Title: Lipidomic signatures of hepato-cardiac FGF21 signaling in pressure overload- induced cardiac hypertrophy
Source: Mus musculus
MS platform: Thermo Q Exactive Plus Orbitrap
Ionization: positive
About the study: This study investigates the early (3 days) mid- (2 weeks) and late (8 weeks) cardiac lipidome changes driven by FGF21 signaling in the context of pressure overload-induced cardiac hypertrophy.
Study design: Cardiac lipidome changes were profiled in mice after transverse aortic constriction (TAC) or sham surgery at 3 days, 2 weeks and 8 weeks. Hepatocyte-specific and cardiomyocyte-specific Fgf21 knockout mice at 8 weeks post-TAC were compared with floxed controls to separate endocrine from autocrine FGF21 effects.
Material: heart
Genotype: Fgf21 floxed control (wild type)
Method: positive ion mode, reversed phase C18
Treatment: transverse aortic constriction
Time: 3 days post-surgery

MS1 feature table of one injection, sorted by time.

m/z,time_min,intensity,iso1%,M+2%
458.311,18.64,1.6e5,-,-
500.322,18.64,8.5e4,-,-
227.200,18.64,7.5e4,-,-
490.337,18.66,2.3e5,-,-
504.353,18.66,1.9e5,-,-
342.227,18.66,1.2e5,-,-
548.343,18.66,8.3e4,-,-
764.575,18.67,1.6e6,53,-
512.416,18.67,1.3e5,-,-
384.274,18.67,1.0e5,-,-
478.338,18.67,1.0e5,-,-
458.420,18.67,8.6e4,-,-
167.107,18.67,8.4e4,-,-
466.410,18.67,8.1e4,-,-
705.519,18.67,7.5e4,-,-
522.364,18.67,7.5e4,-,-
574.395,18.67,6.7e4,-,-
502.337,18.68,1.6e5,-,-
570.458,18.68,1.5e5,-,-
518.369,18.68,1.2e5,-,-
187.105,18.68,8.1e4,-,-
490.374,18.68,7.3e4,-,-
431.321,18.68,7.0e4,-,-
529.440,18.70,4.3e5,36,-
484.384,18.70,3.8e5,30,-
486.356,18.70,3.5e5,-,-
616.463,18.70,3.1e5,-,-
358.259,18.70,1.9e5,-,-
432.332,18.70,9.9e4,-,-
336.201,18.70,7.9e4,-,-
446.348,18.70,7.3e4,-,-
515.424,18.71,9.1e5,-,-
487.393,18.71,7.8e5,-,-
634.453,18.71,1.2e5,-,-
458.341,18.71,8.9e4,-,-
544.385,18.71,7.8e4,-,-
475.289,18.71,7.1e4,-,-
478.389,18.73,3.1e5,-,-
315.231,18.73,1.9e5,-,-
534.364,18.73,1.1e5,-,-
155.107,18.73,8.5e4,-,-
500.359,18.73,7.0e4,-,-
648.462,18.74,8.9e4,-,-
378.212,18.74,8.4e4,-,-
197.117,18.74,8.0e4,-,-
160.086,18.74,7.8e4,-,-
392.228,18.74,7.0e4,-,-
193.122,18.76,1.1e5,-,-
504.316,18.76,1.1e5,-,-
584.474,18.76,9.1e4,-,-
792.570,18.76,8.5e4,-,-
604.406,18.76,7.3e4,-,-
753.569,18.76,6.8e4,-,-
516.428,18.77,3.0e5,18,-
362.253,18.77,2.6e5,-,-
501.400,18.77,9.2e4,-,-
528.411,18.79,3.8e5,-,-
238.212,18.79,2.5e5,-,-
420.295,18.79,2.2e5,-,-
516.353,18.79,1.1e5,-,-
530.369,18.79,9.9e4,-,-
560.379,18.79,9.7e4,-,-
244.191,18.79,8.8e4,-,-
441.362,18.79,7.9e4,-,-
171.101,18.79,7.9e4,-,-
235.169,18.79,7.1e4,-,-
515.416,18.79,6.9e4,-,-
448.327,18.80,1.8e5,-,-
428.301,18.80,1.3e5,-,-
614.484,18.80,1.1e5,-,-
227.128,18.80,1.1e5,-,-
617.467,18.80,1.1e5,-,-
543.456,18.80,1.1e5,-,-
578.390,18.80,8.3e4,-,-
422.384,18.80,8.3e4,-,-
441.372,18.80,8.2e4,-,-
455.388,18.80,7.7e4,-,-
501.409,18.81,1.1e6,31,-
572.437,18.81,3.7e5,-,-
402.285,18.81,3.3e5,-,-
462.306,18.81,2.6e5,-,-
516.332,18.81,2.5e5,-,-
329.247,18.81,1.3e5,-,-
263.081,18.81,9.0e4,-,-
181.122,18.81,9.0e4,-,-
236.164,18.81,8.4e4,-,-
779.593,18.81,6.9e4,-,-
252.228,18.83,2.7e5,-,-
183.102,18.83,1.5e5,-,-
211.133,18.83,1.1e5,-,-
459.362,18.83,9.8e4,-,-
348.201,18.83,8.4e4,-,-
253.143,18.83,7.7e4,-,-
428.337,18.83,7.6e4,-,-
476.358,18.83,7.3e4,-,-
480.317,18.83,6.8e4,-,-
338.341,18.84,4.4e5,25,-
390.285,18.84,2.3e5,-,-
460.327,18.84,2.1e5,-,-
226.180,18.84,2.0e5,-,-
502.374,18.84,1.7e5,-,-
266.244,18.84,1.5e5,-,-
658.511,18.84,8.0e4,-,-
665.460,18.84,7.6e4,-,-
213.190,18.86,4.8e5,-,-
400.269,18.86,1.6e5,-,-
153.091,18.86,1.3e5,-,-
445.120,18.86,1.0e5,-,-
699.596,18.86,7.9e4,-,-
476.285,18.86,7.7e4,-,-
506.369,18.86,7.6e4,-,-
209.117,18.86,7.3e4,-,-
211.193,18.87,1.3e6,-,-
647.459,18.87,2.3e5,-,-
241.222,18.87,2.0e5,-,-
226.212,18.87,1.8e5,-,-
372.274,18.87,1.7e5,-,-
168.102,18.87,1.5e5,-,-
590.426,18.87,1.5e5,-,-
418.316,18.87,9.0e4,-,-
678.479,18.87,9.0e4,-,-
517.336,18.87,8.5e4,-,-
419.283,18.87,7.1e4,-,-
416.215,18.89,9.4e4,-,-
371.101,18.89,7.5e4,-,-
422.311,18.89,7.1e4,-,-
564.374,18.90,8.9e4,-,-
550.359,18.90,7.2e4,-,-
225.209,18.91,1.4e6,-,-
239.225,18.91,6.0e5,14,-
227.206,18.91,4.8e5,13,-
748.542,18.91,1.4e5,-,-
370.258,18.91,1.4e5,-,-
660.490,18.93,2.6e5,-,-
212.197,18.93,1.6e5,-,-
456.332,18.93,6.8e4,-,-
836.593,18.94,6.8e4,-,-
368.425,18.95,7.5e5,-,-
473.265,18.95,5.2e5,33,-
286.310,18.95,3.2e5,17,-
229.227,18.95,2.8e5,-,-
230.248,18.95,2.6e5,-,-
258.279,18.95,2.2e5,-,-
443.305,18.95,1.5e5,-,-
185.165,18.95,1.2e5,-,-
169.133,18.95,1.2e5,-,-
195.186,18.95,1.2e5,-,-
245.165,18.95,9.9e4,-,-
298.222,18.95,9.5e4,-,-
329.105,18.95,8.1e4,-,-
157.170,18.95,7.9e4,-,-
457.320,18.95,7.8e4,-,-
346.310,18.97,1.1e6,24,-
486.503,18.97,8.2e5,36,-
514.535,18.97,7.5e5,39,-
458.472,18.97,5.9e5,32,-
374.341,18.97,5.2e5,29,-
348.326,18.97,4.4e5,-,-
242.284,18.97,3.0e5,-,-
176.128,18.97,2.4e5,-,-
298.347,18.97,2.4e5,-,-
270.315,18.97,2.4e5,-,-
326.378,18.97,2.3e5,-,-
542.566,18.97,2.3e5,-,-
180.102,18.97,2.2e5,-,-
550.629,18.97,1.7e5,33,-
376.357,18.97,1.6e5,-,-
228.268,18.97,1.6e5,-,-
256.300,18.97,1.3e5,-,-
243.019,18.97,7.4e4,-,-
400.378,18.97,6.9e4,-,-
284.331,19.00,3.7e5,-,-
176.139,19.00,1.2e5,-,-
312.362,19.00,1.1e5,-,-
251.196,19.00,1.0e5,-,-
251.233,19.00,7.3e4,-,-
231.218,19.03,1.5e6,11,-
202.192,19.03,1.1e6,-,-
261.228,19.03,1.0e6,12,-
213.207,19.03,3.1e5,-,-
217.202,19.03,3.0e5,-,-
210.196,19.03,3.0e5,-,-
197.176,19.03,2.1e5,-,-
267.228,19.03,1.8e5,-,-
219.218,19.03,1.8e5,-,-
215.223,19.03,1.6e5,-,-
204.220,19.03,1.5e5,-,-
160.181,19.03,1.4e5,-,-
226.951,19.04,2.0e6,-,-
430.914,19.04,9.4e5,7,-
362.926,19.04,7.4e5,6,-
498.902,19.04,6.4e5,6,-
566.890,19.04,5.3e5,8,-
634.877,19.04,3.9e5,9,-
158.964,19.04,3.1e5,-,-
157.108,19.04,2.3e5,-,-
242.925,19.04,1.7e5,-,-
294.939,19.04,1.6e5,-,-
420.885,19.04,1.4e5,-,-
265.145,19.04,1.3e5,-,-
162.160,19.04,1.2e5,-,-
447.904,19.04,1.1e5,-,-
352.897,19.04,1.1e5,-,-
624.848,19.04,9.9e4,-,-
488.873,19.04,9.7e4,-,-
157.134,19.04,8.9e4,-,-
514.876,19.04,8.8e4,-,-
583.880,19.04,8.5e4,-,-
379.916,19.04,8.4e4,-,-
692.836,19.04,8.2e4,-,-
702.864,19.06,3.9e5,10,-
164.128,19.06,3.1e5,-,-
770.852,19.06,2.4e5,-,-
174.160,19.06,2.3e5,-,-
208.087,19.06,2.0e5,-,-
838.839,19.06,1.8e5,-,-
608.878,19.06,1.6e5,-,-
556.861,19.06,1.2e5,-,-
540.890,19.06,1.1e5,-,-
446.888,19.06,1.0e5,-,-
906.827,19.06,1.0e5,-,-
210.085,19.06,1.0e5,-,-
179.035,19.06,1.0e5,-,-
974.815,19.06,7.3e4,-,-
760.823,19.06,6.8e4,-,-
172.094,19.08,1.5e5,-,-
304.894,19.08,6.9e4,-,-
305.148,19.13,1.8e5,-,-
173.201,19.15,2.5e5,11,-
335.163,19.16,7.0e4,-,-
156.042,19.22,2.9e5,-,-
217.105,19.22,2.3e5,9,-
261.110,19.36,1.0e5,-,-
453.167,19.37,9.6e4,-,-
195.123,19.58,1.4e5,-,-
195.123,19.73,1.4e5,-,-
195.123,19.82,1.4e5,-,-
195.123,19.88,1.5e5,-,-
